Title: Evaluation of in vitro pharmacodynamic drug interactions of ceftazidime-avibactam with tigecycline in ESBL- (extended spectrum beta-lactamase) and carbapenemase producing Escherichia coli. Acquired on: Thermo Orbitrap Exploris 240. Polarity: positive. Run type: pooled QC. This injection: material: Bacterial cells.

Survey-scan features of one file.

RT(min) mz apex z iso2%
0.03 132.0653 2.5e6 - -
0.04 132.1017 7.1e6 - -
0.07 118.0861 3.3e6 - -
0.07 120.0653 2.6e6 - -
0.07 76.0391 8.4e5 - -
0.09 60.0443 1.3e6 - -
0.10 72.0806 2.1e6 - -
0.10 106.0497 9.1e5 - -
0.13 166.0860 5.2e6 - -
0.15 118.0861 3.4e6 - -
0.15 90.0548 3.3e6 - -
0.15 72.0806 2.1e6 - -
0.15 76.0391 8.5e5 - -
0.16 132.0653 2.5e6 - -
0.16 60.0443 1.2e6 - -
0.20 132.1017 7.2e6 - -
0.20 166.0860 5.5e6 - -
0.20 120.0653 2.8e6 - -
0.23 86.0963 3.5e6 - -
0.23 72.0806 2.1e6 - -
0.23 130.0497 1.1e6 - -
0.24 76.0391 8.3e5 - -
0.32 166.0860 5.5e6 - -
0.32 132.0653 2.6e6 - -
0.35 76.0391 9.1e5 1 -
0.39 86.0963 3.4e6 - -
0.39 74.0599 8.0e5 - -
0.41 90.0548 3.3e6 - -
0.43 60.0443 1.2e6 - -
0.47 86.0962 3.3e6 - -
0.49 166.0860 5.2e6 - -
0.49 120.0653 2.7e6 - -
0.52 90.0548 3.3e6 - -
0.58 132.1017 7.2e6 - -
0.63 86.0963 3.4e6 - -
0.63 60.0442 1.2e6 - -
0.64 76.0391 8.6e5 - -
0.66 72.0806 2.0e6 - -
0.67 656.2249 7.6e5 - -
0.67 723.1414 6.8e5 - -
0.67 649.1229 6.0e5 - -
0.69 130.0497 1.5e6 - -
0.69 521.1177 6.5e5 - -
0.70 356.0684 6.2e6 1 11
0.70 611.1673 6.0e6 1 44
0.70 357.0664 4.2e6 1 -
0.70 224.0629 4.0e6 - -
0.70 593.1566 3.8e6 1 24
0.70 568.1908 3.7e6 1 24
0.70 480.1565 2.8e6 1 17
0.70 61.5754 2.5e6 - -
0.70 241.0739 1.4e6 - -
0.70 69.9108 1.4e6 - -
0.70 228.4169 1.1e6 - -
0.70 685.1854 9.9e5 - -
0.70 389.1116 9.7e5 - -
0.70 225.0427 9.5e5 - -
0.70 315.0927 8.4e5 - -
0.70 341.0173 8.1e5 - -
0.70 494.1719 7.8e5 - -
0.70 373.0802 6.7e5 - -
0.70 61.6865 6.4e5 - -
0.70 431.0676 6.3e5 - -
0.70 761.2000 6.1e5 - -
0.72 297.0820 7.1e6 1 16
0.72 680.4789 5.5e6 1 12
0.72 299.0613 3.9e6 - -
0.72 248.0586 3.5e6 1 14
0.72 406.2432 3.3e6 1 -
0.72 281.0507 2.7e6 - -
0.72 600.4672 2.7e6 1 -
0.72 485.2892 2.6e6 1 -
0.72 644.4930 2.2e6 1 -
0.72 502.3158 2.2e6 1 -
0.72 482.4047 2.1e6 - -
0.72 496.4202 2.1e6 1 -
0.72 149.0446 2.0e6 - -
0.72 570.4569 1.9e6 - -
0.72 584.4724 1.9e6 1 -
0.72 540.4463 1.8e6 1 -
0.72 298.0811 1.8e6 - -
0.72 418.2432 1.6e6 - -
0.72 167.0552 1.6e6 - -
0.72 506.2955 1.6e6 - -
0.72 322.0773 1.3e6 - -
0.72 408.3679 1.2e6 - -
0.72 688.1597 1.1e6 1 38
0.72 404.2276 1.0e6 - -
0.72 508.3836 9.9e5 - -
0.72 518.2952 9.5e5 - -
0.72 702.5345 9.1e5 - -
0.72 357.1905 9.0e5 - -
0.72 732.5453 8.8e5 - -
0.72 399.2501 8.6e5 - -
0.72 375.0942 8.5e5 - -
0.72 391.3417 8.1e5 - -
0.72 658.4721 8.0e5 - -
0.72 464.3578 7.6e5 - -
0.72 614.1420 7.3e5 3 -
0.72 301.0582 6.9e5 - -
